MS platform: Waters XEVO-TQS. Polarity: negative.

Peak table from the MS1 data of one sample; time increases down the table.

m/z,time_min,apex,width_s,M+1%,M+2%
292.569,4.24,5.5e6,29,-,-
201.086,4.24,5.3e6,37,-,-
294.809,4.24,5.1e6,18,-,-
211.201,4.24,4.6e6,37,-,-
211.329,4.24,4.3e6,32,-,-
292.761,4.24,4.3e6,40,-,-
296.922,4.24,4.1e6,21,-,-
296.730,4.24,3.9e6,126,-,-
150.637,4.24,3.6e6,21,-,-
299.034,4.24,3.1e6,40,-,-
298.522,4.24,2.9e6,34,-,-
203.198,4.24,2.9e6,40,-,-
210.561,4.24,2.8e6,29,-,-
212.481,4.28,1.4e7,42,-,-
212.609,4.28,1.3e7,45,-,-
213.057,4.28,1.1e7,26,-,-
210.881,4.28,7.6e6,16,-,-
123.427,4.28,7.4e6,53,-,-
303.516,4.28,6.8e6,18,-,-
294.937,4.28,6.4e6,18,-,-
297.050,4.28,6.4e6,18,-,-
303.387,4.28,5.6e6,18,-,-
207.616,4.28,5.1e6,40,-,-
295.001,4.28,4.8e6,21,-,-
293.017,4.28,4.8e6,18,-,-
200.958,4.28,4.6e6,37,-,-
215.234,4.28,4.4e6,21,-,-
210.753,4.28,4.3e6,29,-,-
292.377,4.28,4.1e6,16,-,-
211.265,4.28,3.7e6,29,-,-
298.394,4.28,3.0e6,40,-,-
125.348,4.28,3.0e6,63,-,-
295.129,4.28,3.0e6,18,-,-
218.051,4.28,2.6e6,32,-,-
217.731,4.28,2.3e6,32,-,-
215.042,4.32,1.4e7,45,-,-
216.450,4.32,1.4e7,24,-,-
214.402,4.32,1.3e7,45,-,-
212.993,4.32,1.2e7,45,-,-
215.106,4.32,1.2e7,26,-,-
216.386,4.32,1.2e7,34,-,-
114.400,4.32,1.1e7,124,-,-
213.121,4.32,8.6e6,26,-,-
216.322,4.32,7.6e6,18,-,-
203.262,4.32,7.2e6,37,-,-
292.441,4.32,6.9e6,18,-,-
294.617,4.32,6.7e6,21,-,-
303.836,4.32,6.7e6,18,-,-
303.708,4.32,6.5e6,18,-,-
200.894,4.32,6.5e6,34,-,-
207.744,4.32,5.9e6,26,-,-
211.073,4.32,5.8e6,26,-,-
303.579,4.32,5.5e6,18,-,-
301.787,4.32,5.2e6,18,-,-
310.493,4.32,5.2e6,18,-,-
200.765,4.32,5.1e6,37,-,-
294.873,4.32,5.1e6,18,-,-
225.797,4.32,5.0e6,18,-,-
210.817,4.32,4.9e6,26,-,-
301.659,4.32,4.8e6,16,-,-
312.158,4.32,4.7e6,16,-,-
292.633,4.32,4.7e6,21,-,-
223.877,4.32,4.6e6,18,-,-
294.233,4.32,4.5e6,18,-,-
201.214,4.32,4.3e6,37,-,-
217.475,4.32,4.0e6,34,-,-
200.701,4.32,4.0e6,37,-,-
297.114,4.32,4.0e6,126,-,-
201.278,4.32,3.9e6,37,-,-
210.945,4.32,3.9e6,26,-,-
295.065,4.32,3.8e6,32,-,-
301.275,4.32,3.7e6,11,-,-
292.312,4.32,3.7e6,18,-,-
213.249,4.32,3.4e6,47,-,-
210.625,4.32,3.4e6,26,-,-
58.442,4.32,3.3e6,129,-,-
301.595,4.32,3.3e6,18,-,-
313.054,4.32,3.2e6,11,-,-
301.915,4.32,3.0e6,45,-,-
225.733,4.32,2.9e6,18,-,-
225.541,4.32,2.8e6,16,-,-
146.923,4.32,2.8e6,13,-,-
200.509,4.32,2.8e6,37,-,-
217.923,4.32,2.6e6,29,-,-
217.667,4.32,2.5e6,26,-,-
297.242,4.32,2.5e6,13,-,-
225.477,4.32,2.5e6,16,-,-
61.771,4.32,2.3e6,13,-,-
146.987,4.32,2.2e6,16,-,-
296.282,4.32,1.7e6,16,-,-
117.025,4.37,1.4e7,24,-,-
214.274,4.37,8.4e6,40,-,-
212.353,4.37,8.2e6,45,-,-
312.414,4.37,7.9e6,18,-,-
312.478,4.37,7.5e6,16,-,-
312.670,4.37,7.2e6,16,-,-
314.718,4.37,7.1e6,11,-,-
314.847,4.37,6.8e6,11,-,-
201.022,4.37,6.3e6,40,-,-
312.798,4.37,6.2e6,16,-,-
314.590,4.37,5.9e6,13,-,-
207.552,4.37,5.7e6,26,-,-
312.926,4.37,5.6e6,13,-,-
223.813,4.37,5.3e6,26,-,-
211.137,4.37,5.3e6,21,-,-
314.462,4.37,5.0e6,11,-,-
314.654,4.37,5.0e6,16,-,-
224.069,4.37,4.9e6,32,-,-
223.749,4.37,4.9e6,37,-,-
312.222,4.37,4.9e6,13,-,-
223.941,4.37,4.8e6,26,-,-
314.334,4.37,4.8e6,11,-,-
303.964,4.37,4.7e6,21,-,-
312.990,4.37,4.7e6,13,-,-
301.851,4.37,4.7e6,18,-,-
303.195,4.37,4.6e6,18,-,-
301.723,4.37,4.5e6,18,-,-
303.131,4.37,4.4e6,16,-,-
292.889,4.37,4.3e6,18,-,-
223.621,4.37,4.3e6,29,-,-
301.467,4.37,4.2e6,18,-,-
223.685,4.37,4.2e6,29,-,-
314.206,4.37,3.7e6,11,-,-
210.689,4.37,3.4e6,32,-,-
207.360,4.37,3.4e6,63,-,-
304.092,4.37,3.3e6,18,-,-
296.602,4.37,3.3e6,26,-,-
221.956,4.37,3.1e6,16,-,-
296.346,4.37,3.0e6,18,-,-
296.538,4.37,3.0e6,18,-,-
221.700,4.37,2.9e6,16,-,-
292.249,4.37,2.7e6,18,-,-
221.508,4.37,2.6e6,11,-,-
207.296,4.37,2.6e6,13,-,-
218.115,4.37,2.4e6,26,-,-
206.335,4.37,2.3e6,21,-,-
221.764,4.37,2.3e6,18,-,-
222.020,4.37,2.1e6,13,-,-
204.159,4.41,1.4e7,26,-,-
212.545,4.41,1.3e7,26,-,-
123.683,4.41,1.1e7,58,-,-
205.311,4.41,1.0e7,26,-,-
212.417,4.41,9.9e6,45,-,-
212.289,4.41,8.3e6,42,-,-
310.877,4.41,7.4e6,16,-,-
303.323,4.41,7.3e6,18,-,-
312.734,4.41,6.4e6,13,-,-
314.398,4.41,6.3e6,13,-,-
303.772,4.41,6.1e6,18,-,-
312.606,4.41,6.1e6,13,-,-
312.862,4.41,6.0e6,16,-,-
312.286,4.41,5.7e6,16,-,-
314.526,4.41,5.6e6,13,-,-
303.900,4.41,5.4e6,18,-,-
294.553,4.41,5.2e6,21,-,-
312.350,4.41,5.1e6,16,-,-
223.557,4.41,4.9e6,24,-,-
312.542,4.41,4.9e6,16,-,-
292.505,4.41,4.6e6,34,-,-
207.808,4.41,4.6e6,45,-,-
314.270,4.41,4.5e6,11,-,-
292.697,4.41,4.5e6,18,-,-
314.910,4.41,4.5e6,13,-,-
292.953,4.41,4.2e6,18,-,-
294.297,4.41,4.1e6,18,-,-
301.403,4.41,4.1e6,16,-,-
314.782,4.41,3.6e6,11,-,-
294.169,4.41,3.0e6,16,-,-
221.636,4.41,2.8e6,13,-,-
221.892,4.41,2.7e6,21,-,-
61.899,4.41,2.4e6,18,-,-
206.207,4.46,9.8e6,42,-,-
294.681,4.46,7.1e6,18,-,-
294.361,4.46,6.4e6,18,-,-
200.637,4.46,6.1e6,21,-,-
303.644,4.46,6.1e6,18,-,-
207.936,4.46,5.8e6,47,-,-
200.829,4.46,5.2e6,37,-,-
293.145,4.46,2.4e6,21,-,-
224.133,4.54,5.9e6,21,-,-
223.429,4.59,1.4e7,21,-,-
717.286,4.59,1.1e7,16,-,-
388.720,4.59,1.1e7,13,-,-
222.404,4.59,1.1e7,13,-,-
141.802,4.59,1.0e7,24,-,-
142.122,4.59,9.7e6,18,-,-
141.994,4.59,9.6e6,24,-,-
141.930,4.59,9.5e6,18,-,-
389.040,4.59,9.4e6,16,-,-
141.866,4.59,9.4e6,21,-,-
141.674,4.59,9.1e6,16,-,-
141.738,4.59,9.0e6,26,-,-
141.545,4.59,7.1e6,21,-,-
799.279,4.59,7.1e6,11,-,-
307.164,4.59,5.1e6,18,-,-
306.268,4.63,1.4e7,18,-,-
798.511,4.63,1.4e7,13,-,-
553.168,4.63,1.4e7,11,-,-
470.529,4.63,1.4e7,13,-,-
388.976,4.63,1.4e7,13,-,-
388.848,4.63,1.4e7,16,-,-
635.164,4.63,1.4e7,13,-,-
388.528,4.63,1.4e7,13,-,-
470.593,4.63,1.4e7,13,-,-
798.639,4.63,1.3e7,11,-,-
798.767,4.63,1.3e7,11,-,-
470.785,4.63,1.3e7,13,-,-
470.850,4.63,1.3e7,13,-,-
470.913,4.63,1.2e7,13,-,-
388.592,4.63,1.2e7,13,-,-
388.464,4.63,1.2e7,16,-,-
388.912,4.63,1.2e7,13,-,-
635.228,4.63,1.2e7,13,-,-
306.332,4.63,1.2e7,21,-,-
717.222,4.63,1.2e7,13,-,-
388.784,4.63,1.2e7,13,-,-
798.831,4.63,1.1e7,13,-,-
798.895,4.63,1.1e7,11,-,-
635.292,4.63,1.1e7,13,-,-
471.170,4.63,1.0e7,13,-,-
798.959,4.63,1.0e7,11,-,-
553.232,4.63,9.7e6,13,-,-
799.087,4.63,9.3e6,18,-,-
635.356,4.63,9.1e6,11,-,-
717.350,4.63,8.8e6,11,-,-
799.215,4.63,8.8e6,11,-,-
471.234,4.63,8.4e6,13,-,-
553.296,4.63,7.8e6,13,-,-
799.151,4.63,7.4e6,11,-,-
306.396,4.63,7.1e6,18,-,-
471.298,4.63,7.0e6,11,-,-
306.460,4.63,6.9e6,13,-,-
471.362,4.63,5.9e6,11,-,-
306.524,4.63,5.9e6,11,-,-
224.005,4.63,4.9e6,32,-,-
306.780,4.63,4.9e6,16,-,-
306.588,4.63,4.2e6,13,-,-
306.972,4.63,3.9e6,11,-,-
470.721,4.67,1.3e7,13,-,-
470.657,4.67,1.2e7,13,-,-
388.656,4.67,1.2e7,13,-,-
471.106,4.67,1.2e7,16,-,-
471.042,4.67,1.2e7,16,-,-
142.058,4.67,1.1e7,21,-,-
799.023,4.67,1.1e7,13,-,-
389.233,4.67,9.6e6,13,-,-
389.104,4.67,9.1e6,13,-,-
223.493,4.67,5.6e6,42,-,-
306.908,4.67,5.5e6,13,-,-
635.548,4.67,3.5e6,11,-,-
553.488,4.67,3.3e6,11,-,-
738.665,4.72,1.3e7,16,-,-
656.287,4.72,7.4e6,21,-,-
656.223,4.72,5.4e6,21,-,-
820.721,4.76,1.4e7,11,-,-
820.593,4.76,1.4e7,11,-,-
820.401,4.76,1.3e7,13,-,-
820.529,4.76,1.3e7,11,-,-
820.465,4.76,1.2e7,11,-,-
820.913,4.76,1.2e7,11,-,-
738.729,4.76,1.1e7,21,-,-
738.601,4.76,1.1e7,16,-,-
820.337,4.76,1.1e7,11,-,-
738.857,4.76,1.0e7,13,-,-
821.105,4.76,1.0e7,16,-,-
738.793,4.76,1.0e7,13,-,-
820.977,4.76,9.8e6,13,-,-
739.049,4.76,9.8e6,16,-,-
738.921,4.76,9.8e6,16,-,-
656.415,4.76,9.4e6,11,-,-
738.345,4.76,9.4e6,13,-,-
656.927,4.76,9.3e6,16,-,-
820.273,4.76,9.3e6,13,-,-
820.209,4.76,9.2e6,18,-,-
821.041,4.76,9.2e6,8,-,-
738.473,4.76,9.1e6,13,-,-
738.281,4.76,9.0e6,18,-,-
657.119,4.76,9.0e6,13,-,-
656.863,4.76,8.9e6,13,-,-
738.537,4.76,8.9e6,13,-,-
738.985,4.76,8.8e6,16,-,-
656.671,4.76,8.8e6,13,-,-
656.607,4.76,8.6e6,16,-,-
656.799,4.76,8.4e6,13,-,-
738.409,4.76,8.3e6,16,-,-
574.675,4.76,8.3e6,21,-,-
574.739,4.76,8.0e6,21,-,-
821.169,4.76,8.0e6,16,-,-
656.735,4.76,7.9e6,24,-,-
656.479,4.76,7.7e6,18,-,-
656.351,4.76,7.7e6,21,-,-
574.803,4.76,7.7e6,11,-,-
508.873,4.76,7.6e6,8,-,-
657.055,4.76,7.5e6,16,-,-
739.177,4.76,7.1e6,13,-,-
345.062,4.76,6.9e6,18,-,-
574.611,4.76,6.9e6,13,-,-
344.742,4.76,6.7e6,16,-,-
656.543,4.76,6.5e6,24,-,-
739.113,4.76,6.5e6,13,-,-
657.183,4.76,6.4e6,21,-,-
574.419,4.76,6.1e6,11,-,-
574.995,4.76,6.0e6,18,-,-
820.145,4.76,5.9e6,18,-,-
426.809,4.76,5.8e6,11,-,-
574.355,4.76,5.6e6,11,-,-
574.547,4.76,5.6e6,24,-,-
492.870,4.76,5.4e6,11,-,-
426.617,4.76,5.4e6,16,-,-
344.998,4.76,5.3e6,16,-,-
575.123,4.76,5.1e6,21,-,-
508.808,4.76,5.0e6,24,-,-
508.680,4.76,4.9e6,11,-,-
426.681,4.76,4.8e6,16,-,-
426.937,4.76,4.7e6,13,-,-
427.129,4.76,4.5e6,16,-,-
492.614,4.76,4.4e6,18,-,-
345.190,4.76,4.3e6,18,-,-
411.061,4.76,3.9e6,18,-,-
492.934,4.76,3.8e6,16,-,-
492.422,4.76,3.7e6,16,-,-
344.422,4.76,3.7e6,18,-,-
739.241,4.81,7.3e6,13,-,-
426.745,4.81,5.6e6,21,-,-
427.001,4.81,5.5e6,21,-,-
657.247,4.81,5.3e6,11,-,-
344.934,4.81,5.2e6,18,-,-
344.678,4.81,4.2e6,26,-,-
410.677,4.81,3.8e6,16,-,-
410.741,4.81,3.2e6,18,-,-
58.506,4.85,1.0e7,187,-,-
283.670,4.89,3.3e6,100,-,-
365.227,4.89,2.6e6,24,-,-
178.998,4.94,6.2e6,47,-,-
116.704,4.98,1.4e7,103,-,-
124.067,4.98,8.2e6,134,-,-
123.939,4.98,8.1e6,142,-,-
178.742,4.98,6.1e6,32,-,-
179.062,4.98,6.0e6,63,-,-
178.678,4.98,5.4e6,53,-,-
123.491,4.98,5.1e6,58,-,-
178.614,4.98,3.8e6,47,-,-
298.650,4.98,2.8e6,58,-,-
282.966,5.03,1.1e7,100,-,-
178.806,5.03,6.2e6,50,-,-
179.126,5.03,6.1e6,18,-,-
124.131,5.03,6.0e6,132,-,-
178.934,5.03,5.9e6,53,-,-
125.604,5.03,5.7e6,137,-,-
124.195,5.03,5.4e6,126,-,-
151.085,5.03,3.7e6,95,-,-
179.318,5.03,3.6e6,87,-,-
151.213,5.03,3.3e6,16,-,-
124.259,5.03,3.2e6,97,-,-
179.382,5.03,2.9e6,76,-,-
298.778,5.03,2.8e6,34,-,-
256.462,5.03,2.0e6,18,-,-
125.668,5.07,6.4e6,63,-,-
283.542,5.07,6.3e6,87,-,-
179.190,5.07,4.8e6,37,-,-
450.302,5.07,3.6e6,90,-,-
151.021,5.07,3.0e6,69,-,-
284.246,5.07,3.0e6,74,-,-
217.411,5.07,2.8e6,95,-,-
150.573,5.07,2.3e6,13,-,-
123.619,5.11,7.1e6,82,-,-
178.870,5.11,5.0e6,58,-,-
200.637,5.11,3.8e6,90,-,-
200.701,5.11,3.8e6,40,-,-
146.859,5.11,3.1e6,24,-,-
298.842,5.11,3.0e6,37,-,-
478.275,5.11,2.9e6,71,-,-
151.277,5.11,2.8e6,76,-,-
282.582,5.11,2.5e6,95,-,-
146.987,5.11,2.0e6,24,-,-
205.439,5.16,1.4e7,90,-,-
116.512,5.16,8.8e6,103,-,-
201.150,5.16,5.7e6,47,-,-
123.555,5.16,5.5e6,71,-,-
201.214,5.16,4.9e6,61,-,-
178.550,5.16,3.7e6,55,-,-
150.829,5.16,2.8e6,87,-,-
178.486,5.16,2.8e6,18,-,-
298.522,5.16,2.6e6,34,-,-
311.518,5.16,1.8e6,40,-,-
478.531,5.16,1.6e6,24,-,-
127.588,5.16,1.3e6,32,-,-
283.222,5.20,9.9e6,100,-,-
283.094,5.20,9.0e6,103,-,-
255.438,5.20,6.0e6,105,-,-
200.829,5.20,5.7e6,29,-,-
200.765,5.20,5.2e6,66,-,-
216.386,5.20,5.0e6,137,-,-
206.271,5.20,5.0e6,40,-,-
201.086,5.20,5.0e6,79,-,-
305.884,5.20,3.0e6,16,-,-
450.494,5.20,2.7e6,63,-,-
284.374,5.20,2.5e6,92,-,-
284.502,5.20,2.2e6,76,-,-
478.019,5.20,1.9e6,58,-,-
